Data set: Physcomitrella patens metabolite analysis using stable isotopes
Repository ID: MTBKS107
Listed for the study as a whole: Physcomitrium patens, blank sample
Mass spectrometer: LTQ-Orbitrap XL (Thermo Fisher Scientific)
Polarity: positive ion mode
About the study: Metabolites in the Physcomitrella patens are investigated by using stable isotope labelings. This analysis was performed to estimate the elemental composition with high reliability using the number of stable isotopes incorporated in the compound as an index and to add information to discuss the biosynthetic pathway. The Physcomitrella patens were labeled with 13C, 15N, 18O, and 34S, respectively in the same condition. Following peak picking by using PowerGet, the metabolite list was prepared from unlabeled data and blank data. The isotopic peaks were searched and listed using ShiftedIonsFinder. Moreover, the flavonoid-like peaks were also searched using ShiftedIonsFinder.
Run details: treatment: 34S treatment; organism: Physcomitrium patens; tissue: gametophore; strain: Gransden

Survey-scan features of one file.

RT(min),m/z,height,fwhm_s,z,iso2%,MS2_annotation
7.06,277.103,2.1e6,7,1,-,
7.06,405.162,1.8e6,7,1,-,
7.06,124.039,4.1e5,7,-,-,
7.06,141.018,3.8e5,5,-,-,
7.06,518.172,3.7e5,7,1,-,
7.06,249.108,3.6e5,7,-,-,
7.06,501.145,3.1e5,5,-,-,
7.06,330.140,3.0e5,7,-,-,
7.06,384.150,3.0e5,12,1,-,
7.06,366.052,2.5e5,5,2,-,
7.06,217.523,2.3e5,5,-,-,
7.06,140.082,2.0e5,7,-,-,
7.06,698.235,1.6e5,10,1,-,
7.06,344.134,1.5e5,5,-,-,
7.12,195.088,6.3e5,31,-,-,
7.16,321.962,4.5e5,11,-,-,
7.16,322.970,4.3e5,13,1,-,
7.16,229.975,3.7e5,47,1,4,
7.16,293.008,2.1e5,13,1,-,
7.19,456.171,1.9e5,11,1,-,
7.27,118.086,2.0e6,9,1,-,
7.27,195.088,6.6e5,77,-,-,
7.27,182.985,2.1e5,29,-,-,
7.46,141.959,2.0e5,14,-,-,
7.75,141.959,2.2e5,43,-,-,
7.75,182.985,1.9e5,46,-,-,
8.26,322.970,1.5e5,23,1,4,
8.35,328.160,2.0e5,81,1,-,
8.94,195.088,6.4e5,54,-,-,
9.03,141.959,2.7e5,28,1,-,
9.16,182.985,2.1e5,67,-,-,
9.54,141.959,2.5e5,36,-,-,
9.97,195.088,6.7e5,115,-,-,
9.97,141.959,2.9e5,38,-,-,
10.10,356.119,4.0e6,7,1,2,
10.10,339.092,1.2e6,7,1,-,
10.10,694.204,6.8e5,7,-,-,
10.10,384.150,5.6e5,7,1,-,
10.10,217.523,3.1e5,7,-,-,
10.13,518.172,2.4e5,7,-,-,
10.13,238.074,1.9e5,7,-,-,
10.34,141.959,2.4e5,18,-,-,
10.64,141.959,2.4e5,10,-,-,
10.90,141.959,2.4e5,18,-,-,
11.21,141.959,2.3e5,26,-,-,
11.38,195.088,6.6e5,15,-,-,
11.51,328.160,4.6e5,15,1,2,
11.51,300.129,4.2e5,15,1,2,
11.51,141.959,2.2e5,15,-,-,
11.68,195.088,6.4e5,18,-,-,
11.72,141.959,2.3e5,23,-,-,
11.98,308.081,1.7e5,23,2,-,
12.15,195.088,6.3e5,82,-,-,
12.36,182.985,2.4e5,173,-,-,
12.36,141.959,2.1e5,35,-,-,
12.41,221.092,1.7e5,10,1,-,
12.44,284.134,1.1e6,10,1,1,
12.44,312.165,5.8e5,10,1,-,
12.48,132.102,4.6e5,12,-,-,
12.48,182.081,3.8e5,10,-,-,C9H12NO3+
12.56,132.102,1.4e6,7,1,-,
12.60,132.102,1.9e6,7,1,-,
12.72,182.081,1.2e6,9,1,-,
12.72,274.176,1.7e5,9,1,-,
13.00,132.102,1.5e6,12,1,-,
13.04,132.102,1.7e6,10,1,-,
13.08,138.091,1.8e5,10,1,-,
13.21,232.980,4.0e5,322,-,-,
13.21,383.145,3.7e5,12,1,-,
13.21,373.263,1.6e5,10,1,47,
13.37,195.088,6.0e5,47,-,-,
13.37,141.959,1.5e5,50,-,-,
13.41,343.307,4.1e5,12,1,2,
13.41,182.985,2.6e5,83,-,-,
13.41,284.134,2.4e5,12,1,-,
13.45,172.157,3.1e5,15,1,-,
13.62,288.192,5.4e5,15,1,-,
13.66,221.092,2.0e5,12,1,-,
13.70,348.129,4.0e5,12,1,-,
13.74,430.135,1.9e5,13,1,-,
13.79,314.145,2.5e5,13,1,-,
13.87,302.069,2.5e5,13,1,68,
14.03,375.275,1.6e6,19,-,-,
14.06,494.198,3.0e5,11,1,2,
14.06,182.985,2.4e5,35,-,-,
14.09,188.141,1.5e6,10,1,-,
14.17,298.150,1.7e6,9,1,2,
14.17,326.181,6.2e5,11,1,1,
14.17,648.273,4.7e5,11,1,5,
14.17,281.123,3.3e5,9,1,-,
14.20,188.643,4.0e5,19,-,-,
14.20,376.279,3.6e5,19,-,-,
14.27,179.165,6.8e5,7,1,-,
14.27,400.181,2.8e5,11,1,-,
14.27,372.150,1.5e5,11,1,-,
14.34,179.666,3.2e5,8,-,-,
14.34,263.096,2.3e5,10,1,4,
14.38,357.322,1.4e6,12,1,2,
14.41,328.160,3.5e5,9,1,-,
14.44,179.165,2.3e6,13,1,-,
14.44,247.129,1.6e6,7,1,1,
14.46,163.152,4.7e6,5,-,-,
14.52,298.150,8.0e5,10,1,2,
14.52,326.181,1.7e5,12,1,-,
14.52,119.070,1.6e5,10,1,-,
14.60,325.296,6.8e6,17,1,1,
14.60,163.152,5.6e6,15,2,-,
14.63,182.985,2.4e5,7,-,-,
14.80,179.138,2.0e5,12,-,-,
14.85,182.985,2.0e5,14,-,-,
14.89,357.268,3.6e5,17,1,57,
14.89,370.134,2.5e5,13,1,-,
15.01,182.985,2.1e5,21,-,-,
15.06,427.229,1.7e5,9,-,-,
15.09,382.171,1.5e6,11,1,1,
15.09,220.118,2.1e5,11,1,-,
15.13,166.086,1.6e6,6,1,2,
15.13,321.166,1.2e6,12,1,1,
15.13,276.108,8.0e5,10,1,1,
15.16,195.149,2.8e6,9,1,-,
15.19,166.086,5.4e6,7,1,-,
15.22,460.182,2.9e5,7,1,-,
15.22,683.387,1.9e5,9,1,7,
15.22,340.160,1.8e5,11,1,-,
15.25,389.291,2.9e6,13,1,2,
15.25,312.128,9.4e5,11,1,1,
15.25,195.651,7.4e5,13,1,-,
15.25,204.127,2.0e5,17,2,-,
15.28,311.124,2.2e6,9,-,-,
15.38,182.985,2.0e5,120,-,-,
15.42,392.101,5.5e5,9,1,4,
15.48,195.088,6.5e5,65,-,-,
15.50,339.325,2.0e5,12,1,-,
15.53,312.165,3.4e5,8,1,-,
15.53,170.155,3.1e5,10,-,-,
15.60,339.311,3.6e7,13,1,2,
15.60,170.159,3.6e7,12,2,-,
15.60,252.207,7.6e5,12,1,-,
15.60,280.238,7.3e5,13,1,-,
15.60,210.160,6.9e5,12,1,-,
15.60,252.243,1.6e5,12,1,-,
15.63,170.157,8.0e5,10,1,3,
15.63,170.659,4.8e5,12,2,-,
15.63,339.321,2.9e5,16,1,-,
15.63,339.298,2.4e5,10,1,-,
15.70,195.149,3.0e6,12,2,-,
15.70,389.291,2.1e6,11,1,2,
15.81,170.159,7.0e6,9,2,-,
15.84,440.167,1.9e5,11,1,-,
15.87,754.288,5.3e5,9,1,7,
15.99,392.101,7.7e6,10,1,5,
15.99,462.161,6.2e5,10,1,2,
15.99,195.088,5.9e5,30,-,-,
16.14,332.134,7.7e5,10,1,-,
16.14,360.165,1.9e5,10,1,-,
16.18,345.265,1.6e5,12,1,-,
16.22,398.156,2.6e5,10,1,-,
16.31,195.088,5.8e5,13,-,-,
16.40,180.644,1.5e5,15,2,-,
16.43,359.280,8.7e6,10,1,2,
16.43,180.144,8.1e6,10,2,-,
16.43,300.207,1.5e5,10,1,-,
16.55,476.188,4.8e5,10,1,-,
16.55,521.246,4.0e5,8,1,-,
16.62,195.088,6.1e5,29,-,-,
16.79,342.176,7.3e5,10,1,-,
16.79,309.181,2.9e5,13,1,-,
16.83,413.142,3.3e5,10,1,-,
16.92,384.150,4.9e5,12,1,2,
16.92,367.124,2.6e5,12,1,-,
17.04,261.144,3.9e6,9,1,1,C11H21N2O5+
17.15,195.088,5.7e5,42,-,-,
17.15,391.253,3.9e5,10,1,43,
17.15,196.130,3.1e5,10,2,-,
17.15,180.144,2.8e5,7,2,-,
17.19,359.281,4.4e5,12,1,2,
17.19,343.102,4.3e5,10,1,-,
17.19,181.050,2.0e5,10,-,-,
17.31,468.171,1.2e6,10,1,2,
17.40,187.152,1.4e7,9,2,-,
17.40,373.296,1.3e7,10,1,2,
17.40,411.186,2.5e5,13,1,-,
17.40,244.144,2.4e5,10,1,-,
17.40,286.191,2.4e5,9,1,-,
17.40,314.223,2.4e5,10,1,-,
17.43,170.160,1.5e5,10,2,-,
17.46,339.312,1.7e5,10,1,-,
17.55,261.144,4.3e6,8,1,1,
17.57,188.071,7.7e5,5,1,-,
17.62,373.296,1.0e7,9,1,2,
17.62,187.152,9.8e6,8,2,-,
17.62,205.097,7.7e6,8,1,1,
17.62,409.187,2.5e5,6,1,-,
17.62,272.176,2.1e5,8,1,-,
17.62,314.223,2.0e5,9,1,-,
17.65,135.102,2.0e5,17,-,-,
17.71,390.187,1.9e5,10,1,-,
17.74,182.985,1.9e5,64,-,-,
17.81,323.197,4.7e5,9,1,-,
17.85,199.649,2.3e5,10,2,-,
